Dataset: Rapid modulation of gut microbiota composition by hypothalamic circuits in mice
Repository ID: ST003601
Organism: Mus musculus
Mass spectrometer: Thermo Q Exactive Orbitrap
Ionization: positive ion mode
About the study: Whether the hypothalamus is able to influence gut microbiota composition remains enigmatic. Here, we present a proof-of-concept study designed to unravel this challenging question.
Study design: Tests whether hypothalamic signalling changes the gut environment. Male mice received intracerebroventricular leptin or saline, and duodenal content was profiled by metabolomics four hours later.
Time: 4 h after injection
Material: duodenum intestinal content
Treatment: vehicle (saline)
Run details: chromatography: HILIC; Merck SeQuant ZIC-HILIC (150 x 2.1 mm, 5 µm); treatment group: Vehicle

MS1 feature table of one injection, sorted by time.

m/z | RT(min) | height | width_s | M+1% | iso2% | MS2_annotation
83.060 | 0.21 | 4.2e7 | 13 | - | - |
83.060 | 0.43 | 5.4e7 | 23 | - | - |
95.060 | 0.53 | 7.0e6 | 55 | 6 | - | C5H7N2+
81.045 | 0.59 | 1.5e7 | 49 | - | - |
83.060 | 0.75 | 6.1e7 | 43 | - | - |
309.242 | 0.86 | 4.5e6 | 10 | - | - |
324.290 | 0.97 | 4.3e6 | 20 | - | - | NAE 18:2, C20H37NO2 [M+H]+
353.269 | 0.97 | 3.0e6 | 10 | - | - | C21H37O4+
351.253 | 0.97 | 2.2e6 | 10 | - | - |
152.107 | 1.14 | 6.6e6 | 10 | - | - |
593.333 | 1.25 | 3.1e6 | 13 | 37 | - | C33H45N4O6+
130.086 | 1.25 | 2.0e6 | 30 | - | - | C6H12NO2+
275.142 | 1.31 | 1.4e7 | 10 | - | - | C12H23N2O3S+
595.349 | 1.31 | 7.4e6 | 13 | 35 | - |
261.127 | 1.36 | 3.7e6 | 10 | - | - | C11H21N2O3S+
83.060 | 1.42 | 6.4e7 | 20 | - | - |
81.045 | 1.42 | 1.5e7 | 86 | - | - |
195.123 | 1.42 | 4.0e6 | 13 | - | - |
212.149 | 1.42 | 1.8e6 | 16 | - | - |
233.095 | 1.47 | 1.3e7 | 13 | - | - | C9H17N2O3S+
226.144 | 1.47 | 4.8e6 | 10 | - | - | C12H20NO3+
441.202 | 1.47 | 2.7e6 | 10 | - | - |
256.175 | 1.47 | 1.9e6 | 16 | - | - |
123.055 | 1.52 | 7.6e8 | 13 | 7 | - |
219.080 | 1.52 | 6.4e7 | 10 | - | - | C8H15N2O3S+
124.052 | 1.52 | 5.9e6 | 13 | - | - |
426.321 | 1.52 | 2.8e6 | 13 | - | - |
205.064 | 1.58 | 2.6e6 | 10 | - | - | C7H13N2O3S+
344.261 | 1.58 | 1.9e6 | 10 | - | - |
263.106 | 1.63 | 6.2e6 | 13 | - | - | C10H19N2O4S+
83.060 | 1.69 | 6.5e7 | 29 | - | - |
220.118 | 1.69 | 1.1e7 | 10 | - | - | pantothenic acid, C9H17NO5 [M+H]+
340.085 | 1.69 | 2.3e6 | 16 | - | - | C15H18NO6S+
486.238 | 1.80 | 3.3e6 | 13 | 21 | 3 |
153.066 | 1.85 | 2.0e7 | 13 | 8 | - | C7H9N2O2+
177.066 | 1.85 | 2.5e6 | 13 | - | - |
203.103 | 1.90 | 1.4e7 | 13 | 13 | - |
132.102 | 1.90 | 2.9e6 | 55 | - | - |
90.055 | 1.90 | 2.9e6 | 13 | 3 | - |
95.060 | 2.01 | 5.5e6 | 16 | - | - |
183.076 | 2.01 | 3.2e6 | 10 | - | - | C8H11N2O3+
249.090 | 2.07 | 4.0e6 | 13 | 10 | - | C9H17N2O4S+
151.061 | 2.07 | 2.5e6 | 52 | 6 | - | C6H7N4O+
534.259 | 2.12 | 1.8e6 | 10 | - | - | C22H40N5O8S+
83.060 | 2.18 | 5.9e7 | 20 | - | - |
139.112 | 2.18 | 2.3e6 | 10 | 9 | - |
291.101 | 2.18 | 1.9e6 | 13 | - | - |
474.238 | 2.23 | 2.0e6 | 13 | 22 | - |
123.055 | 2.29 | 4.1e6 | 55 | - | - | Nicotinamide, C6H6N2O [M+H]+
231.134 | 2.34 | 2.8e6 | 13 | 10 | - |
86.060 | 2.50 | 2.1e6 | 46 | 5 | - |
345.177 | 2.56 | 5.4e6 | 13 | 14 | - |
81.045 | 2.61 | 1.4e7 | 42 | - | - |
132.102 | 2.61 | 2.0e6 | 39 | - | - | C6H14NO2+
224.083 | 2.67 | 2.0e6 | 13 | 13 | 31 | C12H15ClNO+
515.315 | 2.72 | 7.0e6 | 20 | 27 | 2 |
150.058 | 2.72 | 4.5e6 | 16 | - | - |
483.343 | 2.72 | 2.5e6 | 13 | 30 | 5 |
151.061 | 2.72 | 2.0e6 | 62 | - | - | C6H7N4O+
162.058 | 2.83 | 5.9e7 | 10 | 10 | 4 | C6H12NO2S+
217.118 | 2.83 | 2.7e6 | 16 | 10 | - |
325.212 | 2.89 | 2.2e6 | 13 | 17 | - |
290.117 | 2.89 | 1.8e6 | 13 | - | - | C11H20N3O4S+
500.249 | 2.94 | 5.0e6 | 13 | 27 | 5 | C24H38NO10+
83.060 | 2.99 | 8.8e7 | 29 | 5 | - |
81.045 | 2.99 | 1.4e7 | 13 | - | - |
95.060 | 2.99 | 6.5e6 | 65 | - | - | C5H7N2+
233.113 | 2.99 | 2.2e6 | 13 | - | - | C9H17N2O5+
326.378 | 3.05 | 5.4e6 | 10 | 23 | - |
332.331 | 3.10 | 1.9e8 | 10 | 24 | 3 | C23H42N [M]+
83.060 | 3.10 | 9.1e7 | 13 | 5 | - |
360.362 | 3.10 | 1.9e6 | 13 | - | - | C25H46N [M]+
304.300 | 3.16 | 8.0e8 | 13 | 23 | 2 | C21H38N [M]+
81.045 | 3.16 | 1.4e7 | 26 | - | - | C4H5N2+
76.074 | 3.16 | 1.9e6 | 13 | - | - |
531.310 | 3.21 | 1.5e7 | 19 | 27 | 4 | C26H47N2O7S+
102.066 | 3.21 | 3.7e6 | 16 | - | - | C3H8N3O+
514.283 | 3.21 | 2.1e6 | 19 | 28 | 4 |
61.040 | 3.32 | 4.8e8 | 13 | 0 | - |
121.072 | 3.32 | 7.5e7 | 13 | - | - |
62.043 | 3.32 | 6.5e6 | 13 | - | - |
62.037 | 3.32 | 4.3e6 | 13 | - | - |
102.066 | 3.37 | 4.6e7 | 13 | 3 | - | C3H8N3O+
238.099 | 3.37 | 6.1e6 | 13 | 13 | 29 | Ketamine, C13H16ClNO [M+H]+
284.331 | 3.37 | 4.7e6 | 13 | 18 | - | C19H42N+
170.117 | 3.42 | 1.9e6 | 16 | 7 | - | C9H16NO2+
95.060 | 3.48 | 6.4e6 | 13 | - | - | C5H7N2+
423.198 | 3.48 | 1.9e6 | 13 | 19 | - |
83.060 | 3.53 | 6.3e7 | 23 | - | - |
81.045 | 3.53 | 1.4e7 | 13 | - | - | C4H5N2+
242.284 | 3.53 | 1.1e7 | 13 | 17 | - |
325.227 | 3.53 | 8.3e6 | 13 | 21 | - | Denatonium, C21H29N2O [M]+
366.336 | 3.53 | 3.5e6 | 13 | 25 | - | C23H44NO2+
342.336 | 3.53 | 2.5e6 | 13 | 22 | - |
214.253 | 3.59 | 1.7e7 | 13 | 14 | - |
144.982 | 3.64 | 2.6e6 | 23 | - | - |
228.268 | 3.70 | 1.1e7 | 13 | 16 | 1 | C15H34N+
148.043 | 3.70 | 2.5e6 | 20 | 5 | 4 | C5H10NO2S+
133.061 | 3.70 | 2.2e6 | 13 | - | - |
83.060 | 3.81 | 7.0e7 | 16 | - | - |
200.237 | 3.81 | 2.5e7 | 13 | 14 | - | C13H30N+
130.159 | 3.86 | 8.8e6 | 13 | 8 | - |
182.190 | 3.86 | 2.5e6 | 13 | 12 | - | C12H24N+
238.099 | 3.92 | 3.6e6 | 13 | 13 | 30 | Ketamine, C13H16ClNO [M+H]+
122.096 | 4.03 | 2.1e6 | 10 | - | - | C8H12N+
190.159 | 4.08 | 2.8e6 | 10 | - | - | C13H20N+
517.331 | 4.13 | 1.6e7 | 43 | 30 | 3 |
500.304 | 4.13 | 6.9e6 | 49 | 27 | 3 |
531.310 | 4.30 | 1.0e7 | 16 | 28 | 3 | C26H47N2O7S+
178.134 | 4.30 | 1.8e6 | 13 | - | - |
139.050 | 4.35 | 3.3e6 | 19 | - | - |
268.104 | 4.41 | 4.1e7 | 19 | 11 | 1 | Adenosine, C10H13N5O4 [M+H]+
95.060 | 4.52 | 7.1e6 | 62 | 6 | - | C5H7N2+
122.096 | 4.52 | 5.1e6 | 23 | 9 | - | C8H12N+
90.091 | 4.52 | 2.5e6 | 19 | - | - |
144.982 | 4.52 | 2.2e6 | 39 | - | - |
151.061 | 4.52 | 2.1e6 | 98 | - | - | C6H7N4O+
137.040 | 4.52 | 1.9e6 | 16 | 6 | 12 |
137.046 | 4.57 | 2.6e8 | 16 | 6 | 5 |
273.084 | 4.57 | 1.3e7 | 13 | 9 | - | C10H9N8O2+
138.043 | 4.57 | 3.8e6 | 13 | 6 | 4 |
138.128 | 4.67 | 2.0e6 | 29 | - | - |
136.062 | 4.73 | 9.7e6 | 16 | 6 | - |
189.087 | 4.84 | 5.5e6 | 16 | 8 | - | Aceglutamide, C7H12N2O4 [M+H]+
61.040 | 4.84 | 2.3e6 | 36 | - | - |
130.086 | 4.84 | 2.0e6 | 81 | - | - | C6H12NO2+
130.159 | 4.84 | 1.9e6 | 42 | 9 | - |
132.102 | 4.84 | 1.9e6 | 85 | - | - | C6H14NO2+
310.165 | 4.89 | 3.0e6 | 20 | 16 | - | Sinapine, C16H24NO5 [M]+
226.144 | 4.95 | 3.8e6 | 16 | 13 | - | C12H20NO3+
144.982 | 4.95 | 2.6e6 | 55 | 4 | 43 |
180.102 | 4.95 | 1.9e6 | 13 | 11 | - | C10H14NO2+
377.145 | 5.00 | 1.0e7 | 16 | 19 | 2 | Riboflavin, C17H20N4O6 [M+H]+
448.342 | 5.11 | 8.9e6 | 13 | 28 | - | CAR 20:4, C27H45NO4 [M+H]+
454.389 | 5.11 | 8.7e6 | 13 | 29 | - | C27H52NO4+
426.357 | 5.17 | 6.5e7 | 13 | 27 | - | C25H48NO4+
428.373 | 5.17 | 2.3e7 | 13 | 28 | 4 |
153.041 | 5.17 | 1.2e7 | 13 | 5 | - |
452.373 | 5.17 | 6.4e6 | 13 | 29 | - | C27H50NO4+
342.264 | 5.17 | 2.0e6 | 13 | 24 | - | CAR 12:1, C19H35NO4 [M+H]+
424.342 | 5.22 | 1.0e8 | 13 | 26 | - | C25H46NO4+
83.060 | 5.22 | 9.7e7 | 26 | - | - |
414.357 | 5.22 | 2.0e6 | 13 | - | - | C24H48NO4+
400.342 | 5.27 | 9.5e7 | 13 | 25 | 3 | C23H46NO4+
398.326 | 5.27 | 1.9e7 | 13 | 24 | 3 | C23H44NO4+
396.311 | 5.27 | 1.3e7 | 10 | 25 | - | C23H42NO4+
422.326 | 5.27 | 9.9e6 | 13 | 27 | - | C25H44NO4+
382.295 | 5.33 | 1.8e7 | 10 | 23 | - | C22H40NO4+
370.295 | 5.33 | 1.8e7 | 13 | 23 | - | C21H40NO4+
394.295 | 5.33 | 3.5e6 | 13 | 26 | - | C23H40NO4+
386.326 | 5.33 | 2.6e6 | 13 | 24 | - | CAR 15:0, C22H43NO4 [M+H]+
372.311 | 5.38 | 2.4e7 | 10 | 23 | 3 | CAR 14:0, C21H41NO4 [M+H]+
368.279 | 5.38 | 1.3e7 | 13 | 22 | - | CAR 14:2, C21H37NO4 [M+H]+
470.347 | 5.38 | 1.8e6 | 10 | 26 | - | CAR 19:2;O2, C26H47NO6 [M+H]+
180.102 | 5.38 | 1.8e6 | 16 | 9 | - |
132.102 | 5.44 | 1.8e6 | 69 | - | - | C6H14NO2+
344.279 | 5.49 | 9.7e6 | 13 | 21 | 2 |
342.264 | 5.49 | 3.1e6 | 13 | 20 | - | CAR 12:1, C19H35NO4 [M+H]+
182.154 | 5.60 | 7.0e6 | 19 | 11 | - | C11H20NO+
146.118 | 5.65 | 1.1e8 | 13 | 8 | - |
533.326 | 5.65 | 2.5e7 | 39 | 29 | 3 |
316.248 | 5.70 | 2.1e6 | 19 | 17 | - | CAR 10:0, C17H33NO4 [M+H]+
102.128 | 5.76 | 3.0e6 | 13 | 7 | - |
516.299 | 5.81 | 3.3e6 | 36 | 27 | 4 | C26H46NO7S+
83.060 | 5.92 | 8.5e7 | 42 | - | - |
113.107 | 5.92 | 4.6e6 | 13 | 6 | - | C6H13N2+
531.310 | 5.98 | 3.2e7 | 13 | 30 | - | C26H47N2O7S+
81.045 | 5.98 | 1.3e7 | 30 | - | - | C4H5N2+
514.283 | 5.98 | 5.0e6 | 13 | 28 | - |
88.112 | 6.09 | 5.0e7 | 13 | 6 | - | C5H14N+
128.107 | 6.09 | 4.8e6 | 13 | 8 | 3 | C7H14NO+
503.118 | 6.09 | 2.0e6 | 13 | - | - | C24H23O12+
158.154 | 6.14 | 4.4e6 | 16 | 10 | - |
114.066 | 6.14 | 3.3e6 | 85 | - | - | C4H8N3O+
151.061 | 6.14 | 2.0e6 | 43 | - | - | C6H7N4O+
144.982 | 6.20 | 2.6e6 | 20 | 4 | - |
288.217 | 6.25 | 5.1e6 | 13 | 17 | - |
83.060 | 6.31 | 1.1e8 | 26 | - | - |
480.277 | 6.31 | 2.5e6 | 23 | 29 | 3 |
430.316 | 6.31 | 2.5e6 | 13 | 27 | - | CAR 16:1;O2, C23H43NO6 [M+H]+
300.289 | 6.36 | 5.3e6 | 13 | 19 | - |
358.258 | 6.36 | 1.9e6 | 13 | - | - |
83.060 | 6.42 | 1.3e8 | 20 | - | - |
156.138 | 6.42 | 1.0e7 | 13 | 10 | - | C9H18NO+
517.302 | 6.42 | 2.2e6 | 20 | - | - |
151.061 | 6.42 | 1.9e6 | 17 | - | - | C6H7N4O+
748.527 | 6.47 | 2.0e6 | 13 | 44 | 30 |
260.185 | 6.53 | 1.0e7 | 13 | 15 | - |
130.086 | 6.53 | 4.9e6 | 17 | 7 | - | C6H12NO2+
84.081 | 6.53 | 3.4e6 | 43 | - | - |
83.060 | 6.58 | 1.3e8 | 10 | - | - |
768.553 | 6.58 | 9.5e6 | 10 | 47 | 13 |
792.553 | 6.58 | 2.9e6 | 13 | 46 | 18 | PE 40:6, C45H78NO8P [M+H]+
766.537 | 6.58 | 1.9e6 | 13 | 46 | - | PE 38:5, C43H76NO8P [M+H]+
122.096 | 6.64 | 1.1e7 | 17 | 9 | - | Phenethylamine, C8H11N [M+H]+
740.522 | 6.64 | 3.3e6 | 13 | 45 | - | PE 36:4, C41H74NO8P [M+H]+
742.537 | 6.70 | 3.6e6 | 13 | 41 | - | PE 36:3, C41H76NO8P [M+H]+
358.270 | 6.70 | 2.8e6 | 13 | 19 | - |
744.553 | 6.75 | 5.6e6 | 16 | 43 | 13 | C41H79NO8P+
716.522 | 6.81 | 3.7e6 | 13 | 43 | 14 | PE 34:2, C39H74NO8P [M+H]+
246.170 | 6.86 | 6.0e6 | 13 | 12 | - |
533.326 | 6.91 | 6.4e7 | 23 | 31 | 4 |
516.299 | 6.91 | 1.2e7 | 16 | 27 | 3 |
498.288 | 6.91 | 2.9e6 | 19 | 29 | 3 | C26H44NO6S+
83.060 | 7.02 | 1.6e8 | 29 | 5 | - |
154.086 | 7.02 | 3.1e6 | 13 | 8 | - | C8H12NO2+
279.170 | 7.02 | 3.0e6 | 13 | 17 | - |
455.322 | 7.02 | 2.9e6 | 10 | 24 | - |
174.124 | 7.02 | 2.1e6 | 10 | - | - | C7H16N3O2+
116.107 | 7.08 | 4.4e7 | 13 | 7 | - | C6H14NO+
344.254 | 7.08 | 7.0e6 | 16 | 18 | 3 |
142.123 | 7.08 | 3.1e6 | 16 | 8 | - | C8H16NO+
232.154 | 7.13 | 1.6e8 | 13 | 12 | 1 | C11H22NO4+
245.186 | 7.13 | 1.8e7 | 13 | 13 | - |
81.045 | 7.13 | 1.7e7 | 29 | 5 | 2 | C4H5N2+
84.081 | 7.13 | 4.2e6 | 56 | 6 | - | C5H10N+
130.123 | 7.13 | 3.6e6 | 13 | 8 | - |
146.092 | 7.13 | 3.2e6 | 13 | - | - | C5H12N3O2+
144.982 | 7.13 | 2.9e6 | 30 | 5 | - |
170.081 | 7.13 | 2.5e6 | 23 | 7 | - | C8H12NO3+
74.096 | 7.13 | 2.4e6 | 39 | - | - |
376.224 | 7.13 | 2.4e6 | 13 | 23 | - |
83.060 | 7.18 | 1.9e8 | 30 | 5 | - |
342.238 | 7.18 | 7.5e6 | 16 | 17 | - |
114.066 | 7.18 | 3.7e6 | 49 | - | - |
344.206 | 7.18 | 3.1e6 | 13 | 15 | - |
130.159 | 7.18 | 1.9e6 | 62 | 9 | - |
123.055 | 7.24 | 9.6e6 | 20 | 6 | - | Nicotinamide, C6H6N2O [M+H]+
187.123 | 7.24 | 9.0e6 | 10 | 13 | - |
102.066 | 7.24 | 3.0e6 | 16 | - | - | C3H8N3O+
203.139 | 7.24 | 2.4e6 | 23 | 9 | - |
497.133 | 7.29 | 2.1e6 | 13 | 25 | - |
137.046 | 7.35 | 6.9e7 | 10 | 5 | - |
269.088 | 7.35 | 6.1e7 | 10 | 11 | - |
61.040 | 7.35 | 8.5e6 | 13 | 2 | - |
95.060 | 7.35 | 7.6e6 | 132 | - | - | C5H7N2+
330.238 | 7.35 | 3.3e6 | 13 | 18 | - |
90.091 | 7.35 | 2.9e6 | 219 | - | - | C4H12NO+
151.061 | 7.35 | 2.7e6 | 88 | - | - | C6H7N4O+
100.076 | 7.35 | 2.6e6 | 33 | - | - |
220.108 | 7.35 | 2.1e6 | 13 | - | - | C11H14N3O2+
114.091 | 7.40 | 1.2e7 | 13 | 7 | - | C6H12NO+
311.160 | 7.46 | 9.3e6 | 17 | 15 | - |
328.223 | 7.46 | 7.2e6 | 13 | 17 | - |
218.139 | 7.51 | 6.7e7 | 17 | 11 | 1 |
318.300 | 7.51 | 8.6e6 | 10 | - | - |
279.170 | 7.51 | 4.7e6 | 13 | - | - |
427.291 | 7.51 | 4.2e6 | 10 | 21 | - | C21H39N4O5+
89.042 | 7.51 | 2.2e6 | 10 | - | - | C4H9S+
130.086 | 7.51 | 2.1e6 | 62 | - | - | C6H12NO2+
86.096 | 7.57 | 3.0e6 | 13 | - | - | C5H12N+
549.320 | 7.57 | 2.8e6 | 13 | 31 | - |
161.107 | 7.62 | 1.2e7 | 10 | 10 | - |
502.293 | 7.62 | 3.8e6 | 10 | - | - |
189.123 | 7.62 | 3.7e6 | 10 | - | - | C8H17N2O3+
130.123 | 7.62 | 3.7e6 | 13 | 7 | - | C7H16NO+
231.170 | 7.68 | 3.0e7 | 16 | 12 | 1 |
318.191 | 7.68 | 5.7e6 | 13 | 15 | - | CAR 8:1;O2, C15H27NO6 [M+H]+
74.096 | 7.68 | 4.7e6 | 13 | 5 | - |
114.066 | 7.68 | 3.8e6 | 20 | - | - |
144.982 | 7.68 | 3.4e6 | 16 | - | - |
100.076 | 7.68 | 3.4e6 | 13 | 5 | - |
342.238 | 7.68 | 3.3e6 | 16 | 19 | 2 | diprotin A, C17H31N3O4 [M+H]+
144.102 | 7.68 | 3.0e6 | 13 | - | - | C7H14NO2+
81.045 | 7.73 | 1.8e7 | 49 | 5 | 1 | C4H5N2+
263.142 | 7.73 | 3.5e6 | 13 | - | - | C11H23N2O3S+
376.223 | 7.73 | 1.8e6 | 16 | 21 | - |
482.324 | 7.79 | 5.3e7 | 10 | 25 | 4 |
495.296 | 7.79 | 2.8e7 | 13 | 28 | 4 | C28H39N4O4+
480.308 | 7.79 | 1.4e7 | 13 | 25 | - |
316.223 | 7.79 | 6.0e6 | 20 | 18 | - | C15H30N3O4+
161.136 | 7.84 | 4.7e7 | 13 | 3 | - |
229.154 | 7.84 | 4.5e7 | 13 | 11 | 1 |
454.293 | 7.84 | 3.7e7 | 10 | 22 | - | LPE 16:0, C21H44NO7P [M+H]+
478.292 | 7.84 | 7.8e6 | 16 | 25 | - | C23H45NO7P+
160.126 | 7.84 | 4.3e6 | 13 | - | - |
160.128 | 7.84 | 3.4e6 | 10 | - | - |
160.140 | 7.84 | 3.0e6 | 16 | - | - |
435.260 | 7.84 | 2.5e6 | 10 | - | - | C22H35N4O5+
233.149 | 7.84 | 2.3e6 | 13 | - | - | C10H21N2O4+
162.137 | 7.84 | 2.0e6 | 13 | - | - |
314.207 | 7.90 | 7.4e6 | 13 | 14 | - |
114.091 | 7.90 | 6.8e6 | 13 | 6 | - | C6H12NO+
196.097 | 7.90 | 3.4e6 | 13 | - | - | Tyrosine methyl ester, C10H13NO3 [M+H]+
493.281 | 7.95 | 2.4e7 | 13 | 29 | - | C28H37N4O4+
207.113 | 7.95 | 1.8e7 | 13 | - | - | C11H15N2O2+
114.066 | 7.95 | 3.7e6 | 13 | - | - |
265.154 | 7.95 | 3.6e6 | 10 | - | - | Valylphenylalanine, C14H20N2O3 [M+H]+
132.102 | 7.95 | 2.7e6 | 66 | 8 | - | C6H14NO2+
100.076 | 7.95 | 2.7e6 | 20 | - | - |
83.060 | 8.00 | 1.6e8 | 39 | - | - |
328.223 | 8.00 | 4.2e6 | 23 | 18 | - |
512.344 | 8.00 | 3.3e6 | 13 | 29 | - | C25H46N5O6+
102.091 | 8.00 | 2.4e6 | 56 | 6 | - | C5H12NO+
834.600 | 8.06 | 1.0e7 | 10 | 48 | - | PC 40:6, C48H84NO8P [M+H]+
72.081 | 8.06 | 2.9e6 | 10 | - | - |
104.071 | 8.06 | 1.9e6 | 10 | - | - |
810.600 | 8.11 | 3.3e7 | 13 | 50 | 13 | PC 38:4, C46H84NO8P [M+H]+
806.569 | 8.11 | 1.7e7 | 13 | 51 | - | PC 38:6, C46H80NO8P [M+H]+
808.584 | 8.11 | 1.3e7 | 10 | 46 | - |
782.570 | 8.17 | 8.9e7 | 13 | 49 | - |
780.553 | 8.17 | 3.0e6 | 13 | 45 | - | PC 36:5, C44H78NO8P [M+H]+
302.207 | 8.23 | 5.8e6 | 13 | 15 | - |
756.553 | 8.23 | 4.5e6 | 10 | 45 | - | PC 34:3, C42H78NO8P [M+H]+
263.139 | 8.23 | 2.1e6 | 13 | - | - |
786.600 | 8.28 | 4.4e7 | 16 | 45 | 12 | PC 36:2, C44H84NO8P [M+H]+
84.284 | 8.28 | 4.8e6 | 13 | - | - |
166.086 | 8.34 | 2.1e8 | 10 | - | - | Phenylalanine, C9H11NO2 [M+H]+
758.570 | 8.34 | 8.5e7 | 16 | 47 | 16 | PC 34:2, C42H80NO8P [M+H]+
104.106 | 8.34 | 4.5e7 | 13 | - | - | C5H14NO [M]+
120.081 | 8.34 | 3.6e7 | 13 | 9 | - | C8H10N+
176.113 | 8.34 | 2.3e7 | 13 | - | - |
129.105 | 8.34 | 3.4e6 | 13 | - | - |
175.110 | 8.34 | 2.1e6 | 13 | - | - |
215.139 | 8.39 | 2.3e6 | 10 | - | - |
104.103 | 8.44 | 1.1e7 | 13 | - | - |
104.114 | 8.44 | 2.5e6 | 13 | - | - |
104.099 | 8.44 | 1.8e6 | 9 | - | - |
182.030 | 8.44 | 1.8e6 | 9 | - | - | C5H12NO2S2+
104.107 | 8.50 | 1.7e9 | 13 | 0 | - | C5H14NO [M]+
105.110 | 8.50 | 9.9e7 | 19 | 2 | - |
207.207 | 8.50 | 2.1e7 | 9 | - | - |
86.096 | 8.50 | 1.5e7 | 13 | 13 | - |
60.081 | 8.50 | 4.5e6 | 19 | 8 | - |
332.217 | 8.50 | 2.8e6 | 13 | 20 | - | C15H30N3O5+
132.102 | 8.55 | 1.6e9 | 13 | 0 | - | C6H14NO2+
139.119 | 8.55 | 1.3e8 | 13 | - | - |
133.105 | 8.55 | 1.0e8 | 13 | 3 | - |
138.116 | 8.55 | 7.2e6 | 9 | - | - |
373.244 | 8.55 | 4.4e6 | 13 | - | - |
61.040 | 8.55 | 2.4e6 | 72 | - | - |
263.139 | 8.55 | 2.1e6 | 19 | 15 | - |
300.191 | 8.55 | 2.0e6 | 29 | - | - |
114.066 | 8.60 | 8.8e7 | 13 | 4 | - |
204.123 | 8.60 | 7.3e7 | 13 | 9 | - | Acetylcarnitine, C9H17NO4 [M+H]+
288.191 | 8.60 | 2.3e6 | 22 | 17 | - | C13H26N3O4+
148.133 | 8.65 | 1.6e7 | 13 | - | - | C7H18NO2+
130.097 | 8.65 | 4.8e6 | 13 | - | - | C5H12N3O+
83.060 | 8.71 | 1.2e8 | 16 | 4 | - |
203.139 | 8.71 | 3.6e7 | 13 | 10 | - | C9H19N2O3+
130.086 | 8.71 | 3.1e7 | 13 | - | - | C6H12NO2+
81.045 | 8.71 | 1.9e7 | 32 | - | - | C4H5N2+
229.154 | 8.71 | 1.3e7 | 13 | 11 | - |
470.297 | 8.71 | 1.2e7 | 10 | - | - | C22H40N5O6+
389.239 | 8.71 | 5.3e6 | 10 | - | - |
160.133 | 8.71 | 4.1e6 | 16 | - | - | C8H18NO2+
403.254 | 8.71 | 3.7e6 | 10 | 16 | - | C18H35N4O6+
318.202 | 8.71 | 2.1e6 | 10 | - | - |
703.574 | 8.76 | 6.4e7 | 13 | 41 | - |
262.165 | 8.76 | 9.6e6 | 13 | - | - | CAR 5:0;O, C12H23NO5 [M+H]+
138.116 | 8.76 | 6.6e6 | 13 | - | - |
92.110 | 8.76 | 4.8e6 | 13 | - | - |
132.098 | 8.76 | 4.6e6 | 13 | - | - |
161.092 | 8.76 | 2.8e6 | 13 | - | - |
237.087 | 8.76 | 2.3e6 | 13 | - | - | C11H13N2O4+
146.117 | 8.82 | 9.5e7 | 16 | 7 | - | C7H16NO2+
237.123 | 8.82 | 5.0e6 | 10 | - | - | C12H17N2O3+
689.559 | 8.82 | 4.0e6 | 10 | - | - |
274.176 | 8.82 | 2.1e6 | 16 | 14 | - |
205.097 | 8.87 | 1.7e8 | 13 | - | - | Tryptophan, C11H12N2O2 [M+H]+
416.250 | 8.87 | 6.5e6 | 10 | - | - |
141.066 | 8.87 | 4.9e6 | 16 | - | - |
383.228 | 8.87 | 2.7e6 | 13 | 18 | - | C18H31N4O5+
161.136 | 8.87 | 2.1e6 | 13 | - | - |
90.055 | 8.87 | 2.1e6 | 29 | - | - |
130.086 | 8.92 | 5.9e7 | 13 | 7 | 3 | C6H12NO2+
248.149 | 8.92 | 4.9e7 | 13 | 12 | - | CAR 4:0;O, C11H21NO5 [M+H]+
116.107 | 8.98 | 1.2e7 | 13 | - | - | C6H14NO+
233.149 | 8.98 | 4.1e6 | 13 | - | - |
524.371 | 9.03 | 5.7e7 | 13 | 29 | 5 |
520.340 | 9.03 | 2.7e7 | 16 | 28 | - | LPC 18:2, C26H50NO7P [M+H]+
522.356 | 9.03 | 2.1e7 | 13 | 27 | - |
90.091 | 9.03 | 7.7e6 | 23 | 4 | - |
510.355 | 9.03 | 1.9e6 | 10 | - | - |
496.340 | 9.09 | 3.2e8 | 13 | 26 | 4 | LPC 16:0, C24H50NO7P [M+H]+
118.086 | 9.09 | 1.1e7 | 10 | 5 | - |
518.324 | 9.09 | 3.3e6 | 13 | 31 | - | C26H49NO7P+
613.281 | 9.09 | 2.7e6 | 13 | 27 | - |
150.058 | 9.14 | 1.3e8 | 13 | 7 | 4 | Methionine, C5H11NO2S [M+H]+
156.072 | 9.14 | 3.7e7 | 13 | - | - |
494.324 | 9.14 | 1.2e7 | 10 | 25 | - |
133.032 | 9.14 | 9.1e6 | 13 | - | - | C5H9O2S+
482.324 | 9.14 | 2.8e6 | 13 | - | - |
162.076 | 9.14 | 2.2e6 | 13 | - | - | Glutamic acid gamma methyl ester, C6H11NO4 [M+H]+
138.049 | 9.14 | 2.2e6 | 16 | - | - |
468.308 | 9.14 | 2.0e6 | 10 | - | - | LPC 14:0, C22H46NO7P [M+H]+
229.154 | 9.14 | 2.0e6 | 10 | - | - | C11H21N2O3+
143.118 | 9.20 | 3.8e6 | 19 | - | - | C7H15N2O+
482.360 | 9.20 | 2.8e6 | 10 | - | - |
81.045 | 9.25 | 1.8e7 | 16 | - | - | C4H5N2+
137.071 | 9.25 | 1.8e7 | 10 | - | - | 1-Methylnicotinamide, C7H9N2O [M]+
141.066 | 9.25 | 4.5e6 | 16 | - | - |
162.112 | 9.30 | 4.6e8 | 10 | 8 | - | C7H16NO3+
120.102 | 9.30 | 1.8e7 | 16 | 5 | - |
198.097 | 9.30 | 8.9e6 | 13 | - | - |
83.060 | 9.36 | 8.9e7 | 29 | - | - |
112.051 | 9.36 | 4.1e6 | 10 | - | - |
146.092 | 9.46 | 1.5e8 | 13 | - | - | 4-guanidinobutanoic acid, C5H11N3O2 [M+H]+
189.123 | 9.46 | 1.4e7 | 13 | 8 | - | C8H17N2O3+
375.223 | 9.46 | 5.2e6 | 13 | 15 | - |
